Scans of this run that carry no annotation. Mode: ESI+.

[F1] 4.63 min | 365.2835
mz,intensity
146.058,415
151.113,415
157.123,415
185.007,452
189.170,433
243.097,566
257.182,452
262.211,679
291.140,452
349.217,999

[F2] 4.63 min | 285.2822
mz,intensity
137.131,60
142.016,55
168.141,51
189.022,60
201.176,53
217.121,55
221.201,53
240.230,999
241.232,231
248.793,58

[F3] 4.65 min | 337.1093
mz,intensity
109.099,293
133.062,280
177.113,293
211.097,307
243.131,293
263.086,320
277.108,280
335.116,413
335.182,506
335.220,999

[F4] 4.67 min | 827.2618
mz,intensity
175.099,49
395.073,354
396.074,77
410.099,85
425.118,999
425.213,56
426.121,227
427.130,78
817.968,52
824.229,54

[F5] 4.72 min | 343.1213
mz,intensity
105.032,127
163.074,210
195.025,77
240.230,999
241.234,285
253.079,57
266.049,113
285.086,63
328.094,65
341.226,61

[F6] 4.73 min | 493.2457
mz,intensity
177.044,80
206.161,77
225.146,77
241.111,129
261.151,77
395.277,90
419.789,101
426.168,87
491.292,122
493.239,999

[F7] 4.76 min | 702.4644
mz,intensity
177.113,96
260.236,76
280.263,344
298.272,152
299.276,73
316.283,999
317.286,232
338.267,71
444.079,76
504.962,71

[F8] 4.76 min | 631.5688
mz,intensity
133.082,106
177.110,116
262.251,124
278.246,77
280.260,297
281.267,90
298.274,85
316.283,999
317.286,307
318.288,93

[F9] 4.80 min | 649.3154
mz,intensity
111.043,90
121.099,68
155.070,201
173.076,76
217.108,114
337.110,57
365.136,54
389.186,56
605.288,80
649.306,999

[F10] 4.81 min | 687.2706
mz,intensity
166.087,86
199.120,114
212.139,90
241.061,93
279.167,90
489.284,96
651.334,93
684.354,93
685.341,145
687.263,999

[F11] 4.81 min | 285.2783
mz,intensity
97.101,473
111.114,302
123.118,368
139.993,355
154.021,302
179.002,329
240.231,368
267.195,355
268.199,315
285.281,999

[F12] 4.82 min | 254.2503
mz,intensity
117.073,84
123.123,91
163.074,124
166.164,73
183.164,80
225.240,80
235.177,77
236.930,99
237.154,77
254.246,999

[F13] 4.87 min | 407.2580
mz,intensity
107.079,42
121.039,78
122.045,42
142.163,45
177.129,41
251.195,55
389.242,379
390.247,86
405.225,52
407.252,999

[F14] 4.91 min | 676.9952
mz,intensity
98.982,125
272.985,98
327.010,87
329.005,87
348.990,982
349.995,134
350.987,999
351.989,80
352.985,353
365.132,114

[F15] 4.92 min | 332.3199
mz,intensity
98.983,653
105.031,73
149.059,195
150.061,106
174.991,240
176.990,262
233.221,67
255.976,64
316.280,92
332.315,999

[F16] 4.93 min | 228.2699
mz,intensity
111.112,83
145.929,87
186.956,78
189.918,78
209.153,99
211.170,95
212.205,111
213.251,111
215.111,95
228.267,999

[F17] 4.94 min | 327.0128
mz,intensity
98.983,999
174.991,475
175.991,30
176.988,82
215.024,36
250.999,137
252.997,63
267.270,39
285.277,173
286.278,55

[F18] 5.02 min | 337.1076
mz,intensity
121.097,408
141.113,449
149.094,469
182.971,510
236.245,408
277.095,469
319.219,673
330.163,449
335.216,999
335.304,489

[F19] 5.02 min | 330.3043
mz,intensity
98.985,139
105.032,90
105.069,112
149.059,414
211.203,106
264.267,250
292.263,278
294.277,999
295.280,373
312.285,142

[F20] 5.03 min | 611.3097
mz,intensity
107.087,28
133.085,49
193.123,28
199.064,28
267.155,34
365.127,32
401.208,42
402.221,36
609.310,37
611.301,999

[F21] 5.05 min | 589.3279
mz,intensity
125.095,239
213.110,552
227.125,999
383.204,429
401.216,913
415.232,626
416.236,227
553.303,824
571.310,593
572.315,440

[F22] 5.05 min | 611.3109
mz,intensity
114.089,624
171.099,800
385.204,849
437.272,700
503.984,650
577.394,600
581.335,600
595.339,800
609.319,999
609.355,624

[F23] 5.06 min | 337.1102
mz,intensity
76.087,925
180.104,925
194.107,851
263.137,777
267.090,814
275.172,925
294.149,888
305.206,814
317.314,777
335.220,999

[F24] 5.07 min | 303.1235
mz,intensity
113.966,595
136.085,571
221.193,999
235.199,737
240.230,904
240.256,808
247.081,571
251.192,595
295.176,642
301.096,642

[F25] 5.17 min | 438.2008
mz,intensity
121.039,312
139.049,94
250.143,102
262.158,98
303.161,111
417.276,149
418.284,115
435.281,999
436.282,440
438.196,982

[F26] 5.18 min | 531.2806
mz,intensity
119.085,999
120.088,53
133.064,136
243.101,43
263.125,129
264.134,61
307.115,51
397.201,134
398.203,83
531.275,198

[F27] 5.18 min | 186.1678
mz,intensity
100.073,103
114.088,92
125.099,81
125.985,78
142.125,74
145.099,124
156.135,74
179.116,81
182.976,89
186.165,999

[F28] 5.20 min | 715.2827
mz,intensity
117.031,168
137.058,160
145.028,370
149.060,110
177.053,999
178.057,142
189.088,145
247.060,125
327.161,170
521.220,119

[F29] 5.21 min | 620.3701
mz,intensity
227.127,463
397.219,352
398.229,161
415.232,999
416.234,305
567.317,480
568.314,260
585.326,647
586.337,191
603.336,158

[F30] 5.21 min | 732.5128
mz,intensity
177.054,740
178.057,146
268.262,133
282.277,125
316.320,999
317.324,182
318.298,368
319.301,226
437.191,162
699.374,138

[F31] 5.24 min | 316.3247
mz,intensity
105.032,462
106.085,413
149.060,999
150.054,145
157.111,172
173.847,158
217.183,158
269.264,241
298.193,165
314.325,689

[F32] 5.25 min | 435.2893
mz,intensity
93.068,325
121.039,879
252.138,301
281.143,421
348.153,313
399.267,457
415.215,313
417.276,999
418.274,542
433.248,385

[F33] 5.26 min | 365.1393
mz,intensity
116.074,55
121.101,60
165.122,55
202.040,55
244.086,57
275.197,117
347.330,60
348.246,60
351.221,68
365.134,999

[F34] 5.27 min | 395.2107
mz,intensity
105.032,125
129.053,104
177.090,999
178.092,243
195.100,87
201.112,238
273.165,87
377.187,90
378.196,75
393.222,80

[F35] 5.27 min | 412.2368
mz,intensity
105.031,243
107.085,234
119.084,409
131.053,80
167.107,77
177.089,999
178.094,129
189.118,80
201.109,105
377.191,148

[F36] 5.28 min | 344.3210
mz,intensity
95.083,135
105.031,141
163.075,403
225.216,87
240.231,129
278.282,105
308.293,999
309.298,217
326.298,135
342.371,129

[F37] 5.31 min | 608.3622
mz,intensity
99.058,69
111.045,69
199.120,69
349.208,77
365.135,999
366.138,199
367.204,119
509.269,80
591.339,83
606.351,91

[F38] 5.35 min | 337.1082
mz,intensity
143.980,120
161.093,101
179.111,101
236.013,101
255.066,144
281.157,115
301.214,120
322.167,115
335.076,130
335.217,999

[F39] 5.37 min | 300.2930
mz,intensity
91.054,102
117.085,59
121.027,73
252.269,66
257.246,121
264.264,73
275.255,77
282.277,999
283.282,209
300.290,57

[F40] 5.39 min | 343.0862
mz,intensity
105.032,852
106.034,256
132.968,237
149.058,948
163.075,980
265.008,275
267.015,275
283.021,327
341.082,288
343.081,999

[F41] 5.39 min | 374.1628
mz,intensity
105.033,229
106.037,36
115.080,10
149.059,999
150.062,110
151.065,28
268.262,15
269.272,10
315.121,23

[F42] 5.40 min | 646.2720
mz,intensity
105.032,88
149.059,459
150.062,69
315.122,295
316.125,34
332.148,42
333.151,20
337.104,999

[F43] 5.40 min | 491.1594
mz,intensity
105.032,161
149.056,150
197.013,79
334.095,999
335.097,182
336.088,119
353.050,67
389.082,100
475.104,207
476.107,86

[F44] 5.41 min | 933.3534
mz,intensity
267.052,169
337.101,112
371.077,199
389.087,218
451.037,313
469.049,330
619.226,999
620.224,336
621.224,141
637.229,137

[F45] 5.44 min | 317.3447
mz,intensity
105.033,238
106.036,22
107.088,15
141.162,20
149.060,999
150.062,174
151.063,40
223.208,16
298.309,20
299.155,15

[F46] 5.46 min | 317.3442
mz,intensity
97.099,25
105.033,248
106.035,40
149.059,999
150.062,183
151.066,39
161.131,35
193.154,29
221.184,25
279.232,29

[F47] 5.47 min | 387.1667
mz,intensity
107.048,115
147.077,171
173.093,253
191.105,999
192.107,115
237.146,353
245.132,125
282.277,243
341.128,215
371.182,146

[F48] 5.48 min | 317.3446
mz,intensity
105.033,243
141.163,79
149.059,999
150.061,67
151.063,80
155.141,52
165.125,64
245.225,57
253.250,42
263.237,66

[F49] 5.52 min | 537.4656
mz,intensity
121.108,72
125.091,81
127.110,72
219.080,69
228.142,66
280.223,999
281.226,290
282.225,166
283.228,66
469.336,66

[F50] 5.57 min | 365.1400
mz,intensity
114.059,892
151.111,821
161.133,785
163.110,928
175.129,821
205.158,999
210.121,964
232.114,892
274.246,857
363.332,821

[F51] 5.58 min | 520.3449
mz,intensity
105.033,122
121.069,85
125.002,173
163.079,136
184.072,999
185.076,254
277.214,147
425.225,92
517.312,114
520.340,531

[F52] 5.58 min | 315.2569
mz,intensity
105.032,144
127.113,100
149.059,999
151.109,94
155.143,103
235.208,100
245.222,88
263.235,103
279.230,106
299.256,141

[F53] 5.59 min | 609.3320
mz,intensity
105.075,451
132.045,509
155.099,529
227.203,783
339.245,451
398.200,509
421.221,451
593.270,470
607.307,509
607.398,999

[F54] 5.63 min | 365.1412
mz,intensity
131.090,23
150.977,25
156.081,26
168.143,28
197.158,29
201.162,23
305.151,24
335.207,26
341.192,34
363.155,999

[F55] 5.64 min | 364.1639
mz,intensity
106.035,123
109.100,212
110.972,112
123.116,123
147.115,112
191.107,117
273.151,117
305.220,128
327.250,173
364.159,999

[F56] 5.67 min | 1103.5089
mz,intensity
147.115,766
195.117,866
199.105,766
311.164,766
325.103,766
363.162,766
417.085,999
520.139,766
1099.521,833
1100.540,999

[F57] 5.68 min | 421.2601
mz,intensity
149.061,43
173.150,43
239.151,46
259.140,43
274.085,38
320.293,136
391.144,91
418.036,41
419.276,48
421.254,999

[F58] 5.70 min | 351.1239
mz,intensity
106.037,69
120.075,76
141.162,76
209.072,72
215.111,82
227.203,76
250.187,79
259.211,85
335.270,108
351.119,999

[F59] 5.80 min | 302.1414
mz,intensity
105.031,440
107.081,106
135.002,70
135.046,64
163.075,999
164.077,184
203.183,64
211.164,58
249.220,61
295.159,58

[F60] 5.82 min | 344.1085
mz,intensity
105.033,73
152.062,156
163.074,171
228.088,85
240.228,48
251.044,51
327.076,999
328.080,187
329.085,58
341.351,94

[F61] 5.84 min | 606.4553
mz,intensity
227.197,299
337.104,219
374.329,176
446.387,203
597.942,214
598.436,278
600.877,326
603.386,203
604.398,246
606.450,999

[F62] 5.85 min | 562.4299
mz,intensity
227.199,146
264.836,112
310.323,109
340.352,175
430.386,109
553.907,500
554.413,199
555.338,129
559.879,132
562.422,999

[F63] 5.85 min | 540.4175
mz,intensity
97.099,206
102.064,317
388.341,595
444.364,230
503.319,206
531.897,753
532.396,801
537.331,254
538.358,206
540.410,999

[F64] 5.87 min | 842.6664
mz,intensity
183.175,353
292.214,441
296.326,999
297.330,514
306.190,353
321.871,382
325.143,470
422.270,382
518.314,397
619.406,470

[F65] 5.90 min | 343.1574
mz,intensity
105.033,258
106.035,33
138.086,65
155.108,24
163.075,999
164.078,130
225.149,28
235.208,32
341.237,96
341.349,57

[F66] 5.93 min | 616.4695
mz,intensity
133.084,210
185.193,125
221.137,102
273.238,131
324.222,91
415.263,99
459.271,97
599.435,488
600.438,159
616.462,999

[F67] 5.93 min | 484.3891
mz,intensity
133.086,228
141.110,164
177.110,278
229.215,189
273.241,131
327.205,153
338.039,114
467.357,999
468.361,173
484.383,532

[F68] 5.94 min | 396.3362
mz,intensity
133.086,274
177.114,103
221.132,135
229.217,174
239.149,519
240.153,110
296.296,245
355.150,110
379.303,999
380.308,342

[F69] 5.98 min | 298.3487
mz,intensity
123.117,24
137.133,21
144.064,16
163.154,16
186.218,18
239.236,22
257.245,165
258.250,33
275.257,33
298.346,999

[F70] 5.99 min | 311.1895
mz,intensity
103.054,87
107.048,133
118.079,205
135.042,999
136.046,179
161.096,346
165.054,91
194.127,87
275.195,114
309.228,87

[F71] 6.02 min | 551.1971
mz,intensity
105.032,176
149.059,999
150.062,171
193.084,566
194.090,140
341.101,117
342.100,73
385.124,65
544.903,56
549.338,89

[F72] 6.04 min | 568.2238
mz,intensity
105.032,127
149.058,992
150.061,277
193.085,999
253.209,120
294.231,97
341.101,614
342.107,206
565.368,157
566.418,120

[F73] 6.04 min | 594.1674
mz,intensity
149.023,184
157.121,96
163.115,77
230.122,77
314.727,75
385.092,174
386.101,85
577.131,999
578.134,339
579.134,112

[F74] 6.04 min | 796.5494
mz,intensity
113.061,107
136.064,120
147.076,136
233.185,103
290.186,111
366.136,128
409.724,103
439.253,99
538.974,107
796.541,999

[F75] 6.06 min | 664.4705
mz,intensity
105.031,140
121.062,189
133.087,140
233.185,333
277.221,152
365.134,293
366.143,169
647.442,148
648.431,249
664.463,999

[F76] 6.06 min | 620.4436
mz,intensity
109.098,89
121.065,58
133.086,96
155.014,60
309.200,58
321.239,80
446.227,63
603.409,232
604.412,116
620.435,999

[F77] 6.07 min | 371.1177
mz,intensity
105.032,999
163.073,954
191.017,117
268.264,117
283.257,96
310.091,168
310.306,158
353.267,113
368.136,196
371.114,837

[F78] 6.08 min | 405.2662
mz,intensity
105.031,72
141.056,72
157.083,72
163.075,252
164.074,145
201.142,84
233.087,95
365.130,214
366.134,53
405.261,999

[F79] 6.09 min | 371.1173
mz,intensity
105.033,696
163.074,999
164.075,165
190.998,75
283.262,221
309.094,104
310.095,120
311.058,97
368.147,88
371.113,933

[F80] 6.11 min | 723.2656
mz,intensity
177.111,44
221.136,36
336.844,39
365.130,48
381.110,999
382.111,191
383.106,159
536.817,36
687.394,40
721.473,43

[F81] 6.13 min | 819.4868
mz,intensity
141.087,25
146.979,73
199.072,27
221.053,43
321.143,108
400.251,30
421.231,999
422.235,171
423.244,43
479.178,30

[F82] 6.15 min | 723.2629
mz,intensity
147.079,27
283.258,35
365.136,193
366.136,121
368.150,30
381.109,999
382.111,231
383.110,138
417.126,26
661.429,29

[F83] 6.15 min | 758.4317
mz,intensity
146.981,39
178.117,34
199.068,39
221.055,43
321.142,33
365.132,120
399.246,375
400.254,81
415.154,36
421.231,999

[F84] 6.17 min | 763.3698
mz,intensity
177.111,198
243.161,144
297.237,266
331.218,125
347.182,140
377.199,258
411.168,144
421.231,999
422.235,342
667.415,201

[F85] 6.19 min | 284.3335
mz,intensity
95.081,53
103.073,59
112.116,72
121.097,107
130.944,61
134.101,56
140.116,61
183.105,59
215.208,61
284.330,999

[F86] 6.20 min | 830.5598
mz,intensity
227.199,999
228.202,362
231.121,162
291.234,120
305.160,116
465.326,109
813.511,176
814.518,204
828.515,113
830.550,876

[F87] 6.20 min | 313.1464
mz,intensity
91.054,451
92.061,84
105.035,84
121.025,174
149.022,999
149.056,235
150.027,148
266.220,87
277.220,132
311.252,126

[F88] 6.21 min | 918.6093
mz,intensity
247.935,216
254.967,224
319.932,284
321.927,419
433.947,207
565.965,381
677.977,999
678.978,220
789.989,466
918.606,567

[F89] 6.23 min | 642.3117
mz,intensity
91.054,185
149.023,433
149.061,61
150.024,73
205.086,326
206.087,49
239.070,48
313.142,999
314.146,152
335.123,641

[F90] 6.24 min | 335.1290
mz,intensity
151.097,66
152.095,22
170.090,24
187.019,26
295.163,23
297.068,27
319.173,23
332.328,192
333.332,35
335.125,999

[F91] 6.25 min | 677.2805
mz,intensity
133.083,122
255.230,101
265.808,63
335.125,74
337.105,67
365.134,999
366.137,290
366.297,63
601.331,86
674.506,156

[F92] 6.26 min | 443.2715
mz,intensity
133.083,102
170.202,58
178.115,100
195.121,403
257.245,147
263.728,63
340.205,65
363.308,999
364.315,305
365.314,175

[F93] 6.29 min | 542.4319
mz,intensity
133.085,180
177.108,118
265.162,111
309.186,111
353.209,131
427.278,114
523.363,121
525.399,830
526.403,380
542.424,999

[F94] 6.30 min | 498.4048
mz,intensity
117.091,129
133.084,354
177.109,135
221.138,100
227.123,111
243.229,103
244.230,120
327.201,302
481.371,999
482.372,202

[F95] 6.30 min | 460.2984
mz,intensity
133.088,53
145.070,53
177.110,45
195.122,113
257.248,57
289.716,55
310.754,47
363.309,999
364.313,197
365.322,72

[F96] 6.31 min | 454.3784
mz,intensity
133.084,267
177.112,156
239.143,131
243.229,252
283.174,264
369.163,302
387.173,128
437.344,999
438.345,408
454.374,322

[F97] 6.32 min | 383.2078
mz,intensity
95.051,143
98.981,178
108.044,157
109.062,150
123.114,171
133.087,186
259.166,143
271.151,150
324.326,999
325.326,178

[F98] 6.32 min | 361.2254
mz,intensity
105.033,287
107.069,80
129.014,185
135.046,154
136.047,80
161.094,86
163.074,999
164.078,244
185.080,336
260.166,83

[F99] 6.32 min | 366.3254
mz,intensity
127.112,247
133.086,523
149.094,219
161.096,333
177.111,333
195.119,637
216.136,247
221.148,228
349.296,999
350.302,247

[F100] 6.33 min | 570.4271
mz,intensity
133.086,125
227.200,999
228.202,340
255.231,112
359.280,110
360.288,105
535.326,123
553.391,452
554.390,281
570.419,470

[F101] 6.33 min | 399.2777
mz,intensity
119.081,666
129.048,636
157.098,636
171.009,636
199.069,727
327.258,666
334.920,727
367.288,727
377.103,666
397.228,999

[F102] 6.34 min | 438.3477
mz,intensity
109.101,46
125.098,44
126.067,42
207.111,44
227.200,999
228.203,258
310.159,60
421.311,121
422.306,46
436.288,49

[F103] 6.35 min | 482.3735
mz,intensity
133.083,117
155.104,148
188.100,101
227.200,999
227.956,113
228.204,195
283.175,222
457.161,121
465.342,211
466.347,242

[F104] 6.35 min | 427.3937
mz,intensity
111.085,27
133.089,25
276.202,26
324.324,999
325.328,211
326.334,33
335.921,30
408.335,32
424.827,26
425.321,40

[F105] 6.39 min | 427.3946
mz,intensity
97.097,43
120.090,53
133.087,41
287.183,45
324.324,999
325.327,141
326.329,101
412.324,41
420.776,45
427.390,171

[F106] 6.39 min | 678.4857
mz,intensity
177.114,741
243.123,393
247.204,438
283.264,618
337.099,618
354.223,415
365.138,640
375.192,370
379.149,786
661.454,999

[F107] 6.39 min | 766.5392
mz,intensity
119.084,112
121.065,153
133.088,147
233.063,106
255.230,112
283.170,128
283.264,319
749.505,187
751.530,109
766.530,999

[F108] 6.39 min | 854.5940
mz,intensity
133.084,506
177.110,649
221.139,662
283.261,999
291.232,467
503.304,441
694.907,363
763.259,389
837.578,428
850.619,376

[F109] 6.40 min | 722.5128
mz,intensity
133.085,56
239.233,45
283.263,100
365.133,82
366.141,50
379.151,102
380.156,45
705.473,141
706.479,85
722.505,999

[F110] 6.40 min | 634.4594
mz,intensity
123.111,90
133.087,130
221.133,123
247.204,95
283.260,111
335.258,107
339.156,156
617.424,320
618.434,270
634.451,999

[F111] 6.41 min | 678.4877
mz,intensity
133.088,109
177.111,93
199.126,69
247.203,70
283.262,72
365.129,168
597.318,86
661.450,130
662.449,85
678.480,999

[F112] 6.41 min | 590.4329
mz,intensity
105.071,90
107.081,132
131.069,101
166.095,108
291.230,285
317.238,101
447.255,153
573.399,689
574.401,244
590.424,999

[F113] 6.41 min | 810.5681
mz,intensity
133.083,433
145.100,265
177.112,459
281.250,283
283.259,999
331.175,292
349.177,274
553.013,247
793.534,354
794.528,256

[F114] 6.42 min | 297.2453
mz,intensity
153.127,665
161.095,358
183.138,297
243.210,209
251.235,371
257.246,207
261.219,278
275.260,235
279.231,999
280.232,215

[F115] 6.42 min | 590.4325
mz,intensity
117.068,70
121.061,95
132.093,78
175.092,80
177.113,186
255.234,76
447.257,95
573.398,654
574.404,332
590.425,999

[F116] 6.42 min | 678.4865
mz,intensity
133.085,54
147.077,56
247.201,88
283.265,71
335.264,41
365.133,65
661.451,258
662.454,83
663.454,51
678.478,999

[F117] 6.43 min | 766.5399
mz,intensity
129.065,80
136.081,84
177.108,121
247.204,105
283.262,247
284.268,136
449.286,80
749.509,306
750.499,105
766.531,999

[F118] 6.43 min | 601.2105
mz,intensity
133.082,95
137.096,54
142.116,54
251.053,56
298.173,63
304.180,56
325.201,63
360.206,65
502.807,54
601.205,999

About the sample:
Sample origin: Homo sapiens
Mass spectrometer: maXis
Preparation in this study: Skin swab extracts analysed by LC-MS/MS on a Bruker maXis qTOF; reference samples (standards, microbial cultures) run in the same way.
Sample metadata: material: skin swab
Study: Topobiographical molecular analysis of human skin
